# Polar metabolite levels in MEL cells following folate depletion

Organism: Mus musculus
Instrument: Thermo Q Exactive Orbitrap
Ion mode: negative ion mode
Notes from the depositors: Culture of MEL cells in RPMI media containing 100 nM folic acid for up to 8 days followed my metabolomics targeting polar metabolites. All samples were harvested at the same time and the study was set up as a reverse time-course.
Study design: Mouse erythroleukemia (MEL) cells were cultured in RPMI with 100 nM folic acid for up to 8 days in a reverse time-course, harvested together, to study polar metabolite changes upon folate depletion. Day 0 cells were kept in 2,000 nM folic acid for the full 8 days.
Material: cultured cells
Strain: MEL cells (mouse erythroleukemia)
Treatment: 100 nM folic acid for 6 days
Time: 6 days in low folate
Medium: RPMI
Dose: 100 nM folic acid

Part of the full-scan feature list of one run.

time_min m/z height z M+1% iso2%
0.30 95.980 4.6e5 - - -
0.30 125.901 2.8e4 - - -
0.45 125.901 3.6e4 - - -
0.55 275.169 2.6e4 - - -
0.58 96.978 3.2e5 - - -
0.58 132.057 6.1e4 - - -
0.58 148.052 4.1e4 - - -
0.68 95.980 4.5e5 - - -
0.68 232.925 2.5e5 - - -
0.68 154.948 8.9e4 - - -
0.68 94.978 7.0e4 - - -
0.73 125.900 3.3e4 - - -
0.78 215.013 2.7e4 - - -
0.85 232.925 1.4e5 - - -
0.97 232.925 3.1e5 - - -
0.97 310.903 8.7e4 - - -
0.97 136.052 3.7e4 - - -
0.97 150.068 2.4e4 - - -
1.02 125.900 3.2e4 - - -
1.25 132.057 4.5e5 - - -
1.25 106.041 3.2e5 - - -
1.25 145.052 2.3e5 - - -
1.25 163.063 2.3e5 - - -
1.25 148.052 1.9e5 - - -
1.25 157.052 1.2e5 - - -
1.25 159.068 1.2e5 - - -
1.25 175.063 1.1e5 - - -
1.25 186.079 1.0e5 - - -
1.25 136.052 9.1e4 - - -
1.25 120.057 8.4e4 - - -
1.25 134.036 8.3e4 - - -
1.25 122.036 7.2e4 - - -
1.25 233.925 6.9e4 - - -
1.25 254.907 6.7e4 - - -
1.25 187.063 5.8e4 - - -
1.25 201.078 5.4e4 - - -
1.25 183.067 4.4e4 - - -
1.25 184.063 3.6e4 - - -
1.25 179.057 3.0e4 - - -
1.25 275.168 2.7e4 - - -
1.25 279.140 2.6e4 - - -
1.27 94.985 5.9e4 - - -
1.30 310.903 1.4e5 - - -
1.30 370.870 1.3e5 - - -
1.32 232.925 4.2e5 - - -
1.37 141.056 2.4e4 - - -
1.45 95.980 5.1e5 - - -
1.47 275.169 2.5e4 - - -
1.57 580.365 1.7e5 - - -
1.57 592.366 1.5e5 2 80 -
1.57 134.895 4.6e4 - - -
1.59 909.556 4.5e5 1 54 -
1.59 806.504 4.4e5 1 50 -
1.59 465.306 3.2e5 1 26 -
1.59 773.541 3.0e5 1 70 -
1.59 403.754 2.8e5 2 44 -
1.59 416.762 2.7e5 2 47 -
1.59 390.747 2.4e5 2 39 -
1.59 793.509 2.4e5 1 59 -
1.59 593.373 2.4e5 2 52 -
1.59 907.540 2.3e5 1 65 -
1.59 415.755 2.2e5 2 57 -
1.59 404.762 2.1e5 2 55 -
1.59 843.526 1.9e5 1 57 -
1.59 791.493 1.6e5 - - -
1.59 817.509 1.5e5 1 60 -
1.59 379.754 1.5e5 2 59 -
1.59 579.358 1.5e5 2 72 -
1.59 417.770 1.4e5 - - -
1.59 769.509 1.4e5 1 47 -
1.59 402.747 1.4e5 - - -
1.59 719.493 1.3e5 - - -
1.59 391.755 1.2e5 - - -
1.59 855.511 1.2e5 1 86 -
1.59 392.762 1.2e5 - - -
1.59 566.351 1.0e5 2 91 -
1.59 880.520 9.2e4 - - -
1.59 365.739 8.8e4 - - -
1.59 475.265 8.5e4 - - -
1.59 813.555 8.2e4 - - -
1.59 871.543 7.8e4 - - -
1.59 488.759 7.4e4 - - -
1.59 96.171 7.4e4 - - -
1.59 605.374 7.3e4 - - -
1.59 797.538 6.8e4 1 79 -
1.59 743.492 6.3e4 - - -
1.59 830.504 6.2e4 - - -
1.59 847.552 5.4e4 - - -
1.59 98.174 5.0e4 - - -
1.59 389.278 4.2e4 - - -
1.62 461.251 4.4e5 2 40 -
1.62 463.266 4.2e5 2 54 -
1.62 911.571 4.1e5 1 53 22
1.62 857.526 4.1e5 1 60 -
1.62 760.522 4.0e5 1 42 -
1.62 745.508 3.9e5 - - -
1.62 836.551 3.9e5 1 48 18
1.62 945.363 3.8e5 1 61 21
1.62 784.520 3.6e5 1 46 -
1.62 881.526 3.4e5 1 55 -
